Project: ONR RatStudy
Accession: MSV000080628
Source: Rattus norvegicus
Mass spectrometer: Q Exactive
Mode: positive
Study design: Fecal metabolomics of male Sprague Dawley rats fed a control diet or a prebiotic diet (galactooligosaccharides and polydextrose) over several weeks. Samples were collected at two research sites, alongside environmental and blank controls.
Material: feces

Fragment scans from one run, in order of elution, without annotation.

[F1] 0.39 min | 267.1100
strong (>30%): 267.1082 208.0605 136.0618
medium (5-30%): 248.0663 209.0639 167.0816 164.0706 152.0568 150.0550 101.0597 55.0547
weak (<5%): 250.0827 223.1443 165.0745 149.0710 123.0918 121.0760 114.1026 86.0965 86.0602 84.0809 83.0493 72.0811 70.0655

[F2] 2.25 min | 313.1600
strong (>30%): 313.1618
medium (5-30%): 295.2046 295.1618 295.0946 277.1439 259.1326 243.0651 231.1380 213.1281 195.1494 171.1169 169.1006 145.1016 135.0803 133.1013 129.1023 123.0805 123.0440 121.1011 120.0805 119.0856 107.0854 105.0700 95.0856 93.0700 91.0543 86.0965 85.0650 84.0809 81.0700 72.0811 70.0654 55.0549
weak (<5%): 179.1061 147.0808 107.0494

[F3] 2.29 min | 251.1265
strong (>30%): 251.1247 233.1163 215.1073 205.1220 187.1120 169.1010 145.1011 104.1071 95.0855 81.0700
medium (5-30%): 234.1097 196.1414 191.1043 173.0966 159.1164 135.0804 133.1012 131.0856 121.0649 119.0854 109.0647 107.0856 107.0491 105.0697 101.0597 97.0648 93.0699 91.0540 86.0965 86.0602 84.0808 83.0857 83.0493 67.0545 56.9653 55.0547

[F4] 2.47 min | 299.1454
strong (>30%): 299.1458
medium (5-30%): 263.1632 253.1947 245.1540 149.0967 145.1011 133.1010 126.0912 123.0803 119.0856 107.0856 107.0493 95.0854 86.0964 84.0810 81.0702
weak (<5%): 263.1286 245.1158 191.1073 159.1169 150.0996 147.1167 137.0596 133.0647 131.0854 121.1011 121.0650 109.0646 105.0700 97.0647 93.0698 85.0649 83.0857 70.0656 69.0703 67.0546

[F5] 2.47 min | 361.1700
strong (>30%): 361.1677
medium (5-30%): 343.1552 325.1434 307.1330 289.1786 234.1101 233.1260 218.0789 191.1148 159.1169 151.0751 149.0961 148.0734 135.0804 133.1012 126.0913 125.0961 123.0804 121.1012 120.0808 119.0856 118.0862 107.0857 107.0492 99.0804 97.0648 95.0855 93.0697 91.0543 86.0965 84.0809 83.0856 81.0701 70.0655 60.0449 55.0547

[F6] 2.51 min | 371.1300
strong (>30%): 166.0863
medium (5-30%): 291.1697 167.0899 148.0756
weak (<5%): 292.1732 273.1595 228.1225 126.0913 88.0757 72.0811

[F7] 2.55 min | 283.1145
strong (>30%): 283.1148
medium (5-30%): 265.1798 265.1054 247.1692 247.1324 219.1017 180.1021 161.0963 159.1167 159.0807 149.0963 145.1012 135.0805 133.1011 131.0852 130.0651 126.0912 125.0961 123.0804 123.0439 121.1010 121.0284 119.0857 109.0648 107.0856 107.0490 105.0699 95.0856 93.0699 91.0543 84.0810 83.0856 81.0700 69.0702 67.0546 55.0548

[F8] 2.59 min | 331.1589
strong (>30%): 331.1617
medium (5-30%): 313.2152 285.1841 267.1742 159.1170 147.1168 145.1013 133.1012 119.0855 107.0856 105.0698 95.0855 93.0699 81.0701
weak (<5%): 295.2043 279.1584 261.1484 249.1661 243.1390 209.1330 197.1322 183.1170 173.1322 171.1168 157.1014 149.0966 149.0600 147.0804 143.0856 135.1167 131.0855 129.0699 121.1011 109.1010 86.0965 85.0650

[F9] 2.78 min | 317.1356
strong (>30%): 317.1361 300.1962 299.1998 271.2051 253.1954 133.1013 95.0856 81.0701
medium (5-30%): 299.1263 281.2243 271.1694 263.1636 254.1913 245.1534 215.1428 211.1481 197.1319 185.1326 171.1165 163.1116 159.1171 149.0960 147.1171 147.0804 145.1010 137.0960 131.0856 126.0914 123.1169 121.1012 119.0856 109.1013 107.0855 105.0699 93.0699 83.0856

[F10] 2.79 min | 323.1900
strong (>30%): 180.1019 168.1019 108.0808
medium (5-30%): 305.1849 245.1650 181.1053 169.1055 166.0863 156.1021 150.0914 138.0913
weak (<5%): 306.1869 287.1654 259.1693 241.1591 198.1130 197.1001 196.0971 167.0905 126.0914 124.0757 109.0841 95.0856 83.0856

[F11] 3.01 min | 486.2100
strong (>30%): 361.1873 349.1397 345.1447 182.0807 168.0656 138.0914
medium (5-30%): 362.1905 350.1432 346.1483 343.1768 289.1180 196.1082 150.0550 140.0687 124.0756 108.0444
weak (<5%): 413.3073 395.2949 328.1664 304.1175 281.2257 271.1083 183.0848 180.1020 171.1170 141.0912 133.1015 126.0915 123.0805 121.1012 119.0856 109.1011 107.0855 95.0856 83.0857 81.0701

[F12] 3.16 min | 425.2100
strong (>30%): 425.2148
medium (5-30%): 379.2627 370.2462 353.2470 301.1181 202.0840 191.1064 185.1320 182.0810 175.1118 173.1326 171.1170 164.0705 159.1168 157.1007 148.0733 147.1166 145.1013 133.1011 131.0853 126.0913 121.1013 119.0856 110.0711 109.1011 109.0647 107.0854 105.0699 95.0856 93.0700 85.0648 83.0857 81.0701 72.0811 69.0702 55.0547

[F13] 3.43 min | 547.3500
strong (>30%): 267.0860 107.0492 105.0336
medium (5-30%): 249.0756 231.0650 127.0390
weak (<5%): 483.2279 180.1021 69.0339

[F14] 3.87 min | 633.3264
strong (>30%): 315.1674
medium (5-30%): 633.3259 316.1711 297.1568 148.0734
weak (<5%): 341.1479 255.1465

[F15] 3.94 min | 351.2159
strong (>30%): 351.2138 315.1935 305.2102 287.1999 269.1896 259.2051 251.1794 149.1326 147.1168 135.1167 125.0961 95.0855
medium (5-30%): 333.2410 333.2032 317.2104 316.1971 315.2306 306.2135 297.1826 286.1880 271.2048 270.1929 241.1952 231.2107 229.1950 171.1162 159.1170 145.1012 133.1011 131.0855 121.1012 109.1012 107.0855 105.0698 93.0699 81.0701

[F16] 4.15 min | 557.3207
strong (>30%): 293.1853 247.1327 168.1019
medium (5-30%): 294.1882 275.1752 265.1432 248.1361 229.1223 180.1019 169.1056 150.0912 108.0807
weak (<5%): 266.1461 219.1381 201.1276 182.0810 165.0546 149.0963 136.0755 126.0912 81.0700

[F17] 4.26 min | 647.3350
strong (>30%): 329.1832 315.1669
medium (5-30%): 647.3395 355.1636 330.1851 316.1692 313.1503 297.1568 180.1021 148.0734 140.0682
weak (<5%): 315.2019 196.0956 133.1012 95.0855 89.0598 81.0700

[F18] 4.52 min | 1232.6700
strong (>30%): 349.1435
medium (5-30%): 510.2250 456.2185 367.1559 350.1453 224.0598
weak (<5%): 1041.8477 413.9256 386.2762 385.1424 368.1588 331.1307 202.0835 172.0808 88.0376

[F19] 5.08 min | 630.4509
strong (>30%): 315.1950 187.1116
medium (5-30%): 316.1983 269.1894 199.1689 188.1149
weak (<5%): 317.2021 227.1431 213.1270 199.1115 147.0803

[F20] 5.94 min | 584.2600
strong (>30%): 299.1385 283.2815 282.2764
medium (5-30%): 538.5345 300.1409 299.3053 286.1310 281.2939 217.1229 89.0598
weak (<5%): 347.7730 300.3085 287.1368 284.2862 258.9312 245.7801 227.1181 133.0858 105.9964 105.1281 96.8830 81.0702 73.0285 71.0858 57.0704 51.9215

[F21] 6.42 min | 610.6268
strong (>30%): 565.5671 310.3088 309.3247 299.3046 282.2776 281.2953
medium (5-30%): 566.5717 356.0724 355.0698 327.3355 311.3146 299.0613 285.0101 283.2837 239.0960 91.0575
weak (<5%): 448.9188 441.6929 300.7740 232.1939 156.8136

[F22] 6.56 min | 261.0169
strong (>30%): 238.0005 194.0112 176.0006
medium (5-30%): 195.0132 170.9952 152.9846
weak (<5%): 227.0316

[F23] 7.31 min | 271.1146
strong (>30%): 271.1142
weak (<5%): 219.9661

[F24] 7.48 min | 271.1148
strong (>30%): 271.1150
medium (5-30%): 162.9981 135.0029 90.9768
weak (<5%): 232.2009 225.1115 215.8720 120.8512 64.9780

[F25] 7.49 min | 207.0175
strong (>30%): 165.1137 149.0598 133.9748 115.9641 73.0650
medium (5-30%): 184.0017 166.0976 165.9915 149.0714 148.0869 124.0869 123.0917
weak (<5%): 190.0975 156.9905 151.0852 150.0666 147.0811 125.0707 83.0607 60.0810 59.0611 59.0497 58.0657

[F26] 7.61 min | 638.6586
strong (>30%): 310.3097 309.3261
medium (5-30%): 593.6021 574.3835 425.5059 356.0881 351.8437 327.3362 321.2586 311.3152 263.8996 197.1961 162.9979 90.9767 58.9642 56.0492

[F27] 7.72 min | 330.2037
strong (>30%): 207.1243 165.1137 124.0871
medium (5-30%): 266.8733 230.1401 208.1277 166.1169 166.0977 148.0870 83.0606
weak (<5%): 284.8832 244.8892 226.8776 125.0906 125.0710

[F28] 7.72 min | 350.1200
strong (>30%): 309.0878 268.0616
medium (5-30%): 310.0902 269.0646 227.0360 90.9770
weak (<5%): 229.0150 121.9658
